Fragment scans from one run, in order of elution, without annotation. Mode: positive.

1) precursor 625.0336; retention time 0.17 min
high: 622.028, 623.031
mid: 477.988, 540.005, 558.018
low: 289.946, 331.955, 351.959, 393.969, 413.975, 415.972, 455.987, 456.993, 457.984, 475.994, 541.010, 559.020

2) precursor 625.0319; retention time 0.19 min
high: 622.029, 623.031
mid: 477.989, 540.006
low: 289.941, 291.941, 331.954, 351.959, 393.972, 413.977, 415.971, 455.988, 457.983, 475.994, 478.994, 541.009, 558.017

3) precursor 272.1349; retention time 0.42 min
high: 166.098, 212.102
mid: 96.083, 98.039, 110.037, 110.044, 111.102, 115.077, 116.072, 120.047, 130.090, 136.076, 137.067, 148.074, 149.069, 155.121, 167.103, 169.098, 203.130, 209.128, 245.115, 255.134

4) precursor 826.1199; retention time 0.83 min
high: 188.070, 622.028
mid: 205.096, 623.033
low: 146.060, 159.089, 189.073, 206.099, 540.002, 624.036

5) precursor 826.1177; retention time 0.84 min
high: 188.070, 622.028
mid: 205.096, 623.032
low: 146.059, 189.074, 206.104, 540.008, 624.035

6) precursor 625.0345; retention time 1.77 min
high: 622.028, 623.032
mid: 477.988, 540.006
low: 289.943, 331.956, 351.959, 393.969, 413.977, 415.971, 455.987, 475.994, 478.989, 541.008, 558.017, 559.018

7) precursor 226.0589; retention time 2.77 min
high: 154.064, 181.077, 199.086
mid: 93.058, 95.060, 103.056, 104.058, 150.023, 153.056, 155.056, 155.073, 156.082, 165.004, 172.082, 179.153, 180.069, 183.152, 185.068, 198.066, 200.081, 203.947, 223.888

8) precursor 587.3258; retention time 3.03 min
high: 197.128, 214.154, 218.149, 242.148, 367.228, 433.240
mid: 130.083, 143.118, 169.133, 171.112, 196.144, 215.141, 215.153, 216.099, 217.083, 225.124, 299.169, 303.128, 329.180, 394.239, 578.320, 578.816

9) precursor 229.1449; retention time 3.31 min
high: 197.117, 214.120
mid: 184.111, 185.120, 196.112, 213.113, 215.123
low: 155.056, 167.081, 169.085, 170.094, 171.099, 180.077, 181.088, 182.093, 183.101, 195.106, 197.188, 198.124, 199.098, 212.104, 229.142

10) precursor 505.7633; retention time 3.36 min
high: 120.081, 267.150, 373.205
mid: 136.080, 147.115, 197.129, 199.105, 215.137, 227.099, 249.126, 249.142, 258.145, 277.118, 285.109, 295.140, 300.143, 305.136, 355.185, 373.238, 374.211, 441.222, 474.254

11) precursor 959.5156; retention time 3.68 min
high: 430.229
mid: 86.097, 216.097, 229.118, 230.118, 234.126, 262.114, 295.139, 313.150, 316.158, 333.171, 375.202, 431.234, 543.315, 744.915, 785.408, 959.507
low: 296.137, 329.190, 349.127, 446.242, 758.392

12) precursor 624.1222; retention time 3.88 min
high: 622.029
mid: 477.989, 540.006
low: 289.943, 331.953, 351.961, 393.971, 413.977, 415.970, 455.987, 475.993, 541.010, 558.017

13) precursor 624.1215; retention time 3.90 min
high: 622.028
mid: 540.005
low: 331.952, 351.960, 393.969, 413.976, 415.970, 455.986, 475.991, 477.989, 541.009, 558.017

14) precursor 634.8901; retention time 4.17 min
high: 225.112, 345.155
mid: 129.102, 133.087, 135.090, 153.072, 159.079, 177.112, 183.102, 185.961, 188.073, 207.103, 208.102, 285.183, 323.184, 332.179, 334.144, 346.155, 347.159, 402.227, 457.268, 616.346

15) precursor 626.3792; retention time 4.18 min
high: 623.032, 624.032
mid: 541.010, 542.008, 622.032
low: 183.149, 209.082, 216.131, 331.959, 352.957, 393.967, 395.204, 413.971, 456.988, 458.983, 475.994, 476.993, 477.989, 478.993, 479.995, 528.191, 559.023

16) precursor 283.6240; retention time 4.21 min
high: 197.119
mid: 183.103, 196.111, 198.122, 211.133
low: 83.086, 97.063, 111.081, 119.073, 121.050, 144.053, 152.040, 156.077, 158.103, 176.095, 181.091, 182.102, 186.124, 209.114, 210.135, 212.138, 221.146

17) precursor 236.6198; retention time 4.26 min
high: 183.102
mid: 116.050, 144.042, 166.077, 172.038, 181.087, 182.095, 184.107, 199.074
low: 92.056, 117.055, 142.076, 146.059, 153.067, 156.091, 163.060, 165.070, 167.080, 168.080, 174.054, 185.112, 200.074

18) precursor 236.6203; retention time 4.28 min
high: 183.101
mid: 115.056, 116.047, 144.080, 146.059, 166.077, 167.075, 182.095, 184.105, 199.072
low: 92.054, 93.070, 123.042, 131.066, 133.077, 148.093, 153.069, 165.070, 166.986, 168.081, 170.039, 181.086

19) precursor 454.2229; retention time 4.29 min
high: 110.071, 156.079, 406.305, 452.310
mid: 111.074, 112.109, 126.106, 155.078, 158.158, 177.126, 182.096, 183.105, 185.050, 209.131, 217.157, 261.089, 285.116, 337.250, 338.252, 407.309, 408.319, 409.290

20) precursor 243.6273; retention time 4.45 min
high: 183.102, 197.117
mid: 181.086, 182.096, 184.106, 198.121
low: 81.072, 131.071, 134.060, 155.088, 156.076, 165.067, 166.081, 167.081, 168.084, 169.089, 170.092, 174.055, 195.098, 196.110, 200.105, 242.080

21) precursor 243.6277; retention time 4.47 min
high: 183.101, 197.118
mid: 119.075, 182.096, 184.105, 196.111
low: 99.063, 128.050, 131.070, 140.046, 145.048, 146.060, 154.067, 156.086, 163.063, 166.073, 167.073, 169.098, 170.093, 181.093, 195.105, 198.128

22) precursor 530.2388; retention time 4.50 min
high: 225.112
mid: 183.102, 184.091, 224.107, 226.116, 409.177, 527.298, 528.302
low: 86.096, 110.070, 136.073, 173.133, 197.118, 209.128, 210.156, 223.158, 285.154, 303.106, 332.144, 353.138, 516.264, 516.302

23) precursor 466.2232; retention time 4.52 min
high: 197.118
mid: 183.102, 198.122, 466.224
low: 95.092, 137.063, 153.040, 164.984, 168.079, 180.063, 182.095, 184.103, 195.100, 196.120, 211.139, 225.164, 228.052, 237.122, 255.127, 269.125, 288.932, 437.205

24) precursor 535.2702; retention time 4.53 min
high: 410.185, 535.272
mid: 178.070, 183.102, 191.142, 225.110, 226.115, 293.128, 409.176, 411.189, 412.187
low: 93.067, 115.061, 165.075, 182.077, 183.131, 245.110, 294.130, 307.089, 321.042, 473.233, 519.287

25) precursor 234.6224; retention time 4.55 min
high: 183.102, 197.118
mid: 91.047, 97.015, 99.060, 106.067, 116.048, 128.055, 132.077, 144.042, 146.064, 154.079, 155.083, 157.087, 157.106, 180.075, 182.097, 184.108, 196.113, 198.121, 200.106, 219.112

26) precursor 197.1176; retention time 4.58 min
high: 155.084, 181.088, 182.095, 197.120
mid: 105.072, 119.084, 129.069, 140.083, 141.068, 153.073, 154.076, 156.086, 162.111, 166.079, 167.082, 180.080, 183.095, 195.104
low: 105.033, 116.994, 122.043, 130.999

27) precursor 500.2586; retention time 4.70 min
high: 197.118, 211.133
mid: 212.137, 500.264
low: 196.111, 198.121, 210.127, 485.241

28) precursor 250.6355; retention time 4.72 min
high: 197.118
mid: 183.103, 196.112, 198.121, 211.137
low: 81.072, 85.047, 98.056, 119.072, 155.086, 156.090, 160.075, 162.053, 163.061, 181.089, 182.094, 185.049, 195.106, 197.156, 199.128, 212.137, 213.144

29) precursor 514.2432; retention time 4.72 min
high: 225.113
mid: 183.102, 226.116
low: 182.096, 184.086, 184.105, 185.092, 211.133, 224.107, 227.118

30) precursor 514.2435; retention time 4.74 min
high: 183.103, 225.113
mid: 184.087, 224.105, 226.116
low: 179.091, 182.095, 185.088, 197.116, 211.096, 211.131, 511.311

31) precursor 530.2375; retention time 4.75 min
high: 183.102, 197.118, 225.112
mid: 184.107, 196.111, 211.097, 226.114
low: 105.066, 137.046, 149.057, 177.056, 181.084, 182.097, 184.082, 195.109, 211.134, 224.106, 241.105, 241.147, 271.132, 511.299, 528.396

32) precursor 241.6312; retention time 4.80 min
high: 98.057, 197.120
mid: 124.084, 146.058, 163.065, 166.075, 172.037, 182.098, 183.100, 184.104, 186.124, 189.045, 193.080, 196.106, 198.123, 198.161, 206.110, 211.132, 212.140, 214.124, 217.074, 237.057

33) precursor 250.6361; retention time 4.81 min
high: 197.118
mid: 98.056, 106.071, 166.077, 172.040, 196.112, 198.122, 211.134, 212.139
low: 97.046, 99.061, 144.043, 156.080, 162.056, 163.059, 167.085, 168.090, 182.094, 183.103, 188.034, 210.128, 214.124

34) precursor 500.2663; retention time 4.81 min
high: 211.134
mid: 197.119, 210.128, 212.137, 500.266
low: 196.112, 198.122, 213.141

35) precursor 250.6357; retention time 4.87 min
high: 197.119
mid: 98.056, 166.079, 183.103, 196.109, 198.121, 211.135, 212.141
low: 105.031, 106.073, 130.065, 144.082, 154.078, 163.074, 168.086, 181.086, 182.098, 195.102, 210.126, 213.140, 214.121, 218.080

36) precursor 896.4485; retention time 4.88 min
high: 136.075, 217.118, 547.283, 575.756, 625.288, 625.793, 676.332, 681.835, 682.334, 738.378, 763.358, 773.891, 774.391, 864.403, 865.406
mid: 373.218, 460.251, 576.262, 626.290, 738.880, 739.371, 764.356

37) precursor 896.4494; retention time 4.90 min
high: 136.076, 217.118, 547.284, 625.296, 625.796, 681.830, 682.332, 763.362, 773.893, 774.393, 864.407
mid: 373.219, 460.256, 485.225, 575.756, 648.285, 676.327, 682.841, 684.328, 738.381, 738.873, 865.400

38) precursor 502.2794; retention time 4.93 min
high: 211.097
mid: 183.102, 184.086, 197.119, 210.091, 211.134, 212.100, 502.276
low: 120.080, 181.083, 185.086, 187.152, 196.112, 198.121, 199.151, 201.163, 212.137, 213.107, 221.159, 257.138, 499.291

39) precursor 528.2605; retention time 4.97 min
high: 183.103, 239.129, 240.129, 465.253
mid: 118.087, 184.087, 185.133, 197.131, 211.093, 211.136, 223.146, 225.115, 238.121, 241.137, 333.216, 445.198, 447.243, 466.246, 483.267, 511.260, 526.324, 526.376

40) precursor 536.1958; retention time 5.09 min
high: 183.102
mid: 182.096, 184.106, 263.059
low: 159.064, 185.110, 262.052, 264.061

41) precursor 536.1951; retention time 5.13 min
high: 183.100, 263.057
mid: 166.055, 175.113, 181.103, 182.097, 184.107, 236.150, 262.060, 264.063, 301.141, 471.149, 495.314, 504.307, 515.382, 533.331, 534.310, 534.365
low: 93.073, 105.034, 194.103, 466.310

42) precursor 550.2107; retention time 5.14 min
high: 195.101, 196.109, 277.074
mid: 197.115, 276.066, 278.077
low: 159.062, 159.117, 194.094, 199.071, 200.180, 211.135, 213.114, 215.053, 228.098, 277.160, 279.066, 302.149, 361.186, 389.297, 463.236, 547.363

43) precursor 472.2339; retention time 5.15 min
high: 199.096
mid: 133.105, 145.098, 146.062, 164.069, 171.103, 183.101, 195.097, 196.107, 198.089, 199.129, 200.102, 274.143
low: 129.066, 137.059, 147.115, 149.092, 149.129, 159.120, 197.131, 199.151, 275.142

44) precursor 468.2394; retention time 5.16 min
high: 195.102
mid: 136.074, 176.083, 182.091, 183.104, 187.145, 196.104, 197.119, 198.088, 198.185, 199.093, 215.181, 219.178, 287.006, 293.227, 364.215, 376.315, 393.074, 400.132, 429.250, 465.289, 468.236

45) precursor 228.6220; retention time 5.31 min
high: 166.076, 183.103
mid: 128.048, 146.057, 147.046, 163.060, 165.072, 167.079, 168.079, 181.087, 182.093, 184.107, 199.073
low: 131.070, 134.061, 159.064, 162.052, 174.054, 179.076, 183.077, 185.113, 200.076

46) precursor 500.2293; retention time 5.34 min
high: 211.098
mid: 159.120, 183.106, 197.119, 200.105, 210.092, 211.136, 212.101, 481.301, 498.322, 498.376
low: 109.105, 110.070, 118.072, 137.107, 181.089, 181.129, 199.147, 279.037, 382.316, 451.230, 456.272

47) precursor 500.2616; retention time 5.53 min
high: 197.117, 211.133, 500.265
mid: 147.117, 159.113, 183.102, 198.125, 199.098, 211.097, 212.138, 227.093, 374.194, 387.168, 497.323, 498.321
low: 133.102, 159.068, 196.115, 201.160, 213.147, 375.203, 386.168

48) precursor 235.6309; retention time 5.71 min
high: 183.102, 197.118
mid: 163.063, 181.087, 182.095, 184.105, 198.123
low: 131.071, 146.060, 147.044, 155.083, 164.075, 166.075, 167.077, 168.086, 169.086, 171.105, 174.051, 177.077, 180.079, 185.110, 196.111

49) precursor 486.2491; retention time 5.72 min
high: 211.097
mid: 183.101, 184.088, 197.118, 212.100
low: 181.086, 198.121, 210.091

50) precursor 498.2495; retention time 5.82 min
high: 183.103, 225.113
mid: 184.086, 224.105, 226.115, 496.410
low: 123.008, 128.069, 145.107, 159.050, 166.079, 180.987, 182.096, 185.094, 197.115, 225.167, 227.117, 256.215, 267.090, 318.940

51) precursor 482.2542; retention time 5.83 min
high: 197.117, 211.133, 482.254
mid: 196.112, 198.122, 210.127, 211.099, 212.140, 277.173
low: 139.088, 140.063, 149.100, 189.128, 197.147, 201.165, 213.141, 276.172, 351.186, 353.200, 358.163, 448.285, 467.243

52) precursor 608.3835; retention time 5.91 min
high: 199.117, 273.142, 286.148, 335.123
mid: 115.089, 140.072, 157.096, 171.125, 287.154, 295.227, 335.213, 336.135, 449.236, 606.406
low: 151.110, 162.134, 171.184, 171.200, 183.093, 216.033, 262.256, 275.147

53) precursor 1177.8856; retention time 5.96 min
high: 357.278
mid: 339.268, 358.281, 375.288, 785.592, 786.595
low: 340.271, 359.284, 376.292, 393.299, 767.582, 768.585, 787.598

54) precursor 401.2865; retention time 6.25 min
high: 401.286
mid: 115.036
low: 91.055, 110.107, 120.082, 129.079, 133.975, 145.061, 147.043, 161.135, 174.089, 204.971, 221.181, 238.181, 249.179, 296.294, 297.304, 309.234, 310.242, 385.205, 395.952, 399.317

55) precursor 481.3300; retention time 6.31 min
high: 481.327
low: 116.071, 120.082, 140.069, 166.090, 177.165, 189.079, 197.119, 211.025, 245.095, 320.066, 332.171, 395.028, 411.314, 414.333, 415.269, 430.368, 443.352, 445.389, 463.312, 464.281, 479.294

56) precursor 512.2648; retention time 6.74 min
high: 225.114
mid: 184.081, 185.093, 226.118
low: 149.012, 173.066, 177.006, 191.182, 193.164, 197.118, 200.143, 201.160, 203.171, 224.101, 327.271, 338.278, 339.278, 367.292, 377.236, 453.319, 494.320, 510.380

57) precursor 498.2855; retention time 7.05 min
high: 197.118, 211.133, 498.285
mid: 198.121, 212.137
low: 196.111, 210.127, 213.141, 225.149, 466.259, 483.262

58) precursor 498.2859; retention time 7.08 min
high: 197.118, 211.134, 498.285
mid: 196.111, 198.121, 210.127, 212.137
low: 191.092, 213.141, 225.149, 466.259, 483.262, 484.266

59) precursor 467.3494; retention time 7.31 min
high: 294.315
mid: 164.016, 167.015, 295.317, 312.327, 467.350
low: 123.028, 165.061, 165.125, 183.044, 197.119, 203.179, 209.073, 269.220, 296.319, 303.232, 313.330, 392.289, 393.291, 442.138, 448.320, 465.340

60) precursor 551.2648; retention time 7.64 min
high: 551.265
mid: 463.208, 481.261, 508.247, 509.251, 523.275, 524.280
low: 109.103, 149.013, 283.807, 314.111, 338.024, 406.010, 436.227, 449.209, 450.238, 494.265, 510.269, 513.299, 522.236, 524.231, 532.388

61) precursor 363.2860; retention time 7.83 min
high: 363.286
mid: 135.115, 140.985, 153.997, 157.016, 163.079, 168.995, 174.990, 176.984, 187.981, 189.005, 189.033, 191.006, 192.998, 197.018, 199.026, 205.045, 210.016, 223.028, 227.023, 277.069, 317.197

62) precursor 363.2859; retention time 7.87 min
high: 131.001, 140.984, 142.981, 151.004, 153.992, 155.000, 157.016, 166.998, 168.996, 170.993, 174.989, 176.985, 177.020, 181.015, 185.010, 187.003, 189.006, 191.002, 209.012, 223.025, 229.036
mid: 149.009

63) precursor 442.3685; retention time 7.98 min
high: 442.368
mid: 121.103, 133.098, 146.061, 147.115, 159.118, 165.094, 175.149, 177.163, 188.066, 191.177, 193.088, 202.095, 203.184, 213.163, 222.186, 229.196, 243.215, 287.238, 396.322, 397.342, 424.356

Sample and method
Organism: Mus musculus
Mass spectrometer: impact
Health: healthy
Extract: methanol-water (1:1)
Material: caecum tissue
Method: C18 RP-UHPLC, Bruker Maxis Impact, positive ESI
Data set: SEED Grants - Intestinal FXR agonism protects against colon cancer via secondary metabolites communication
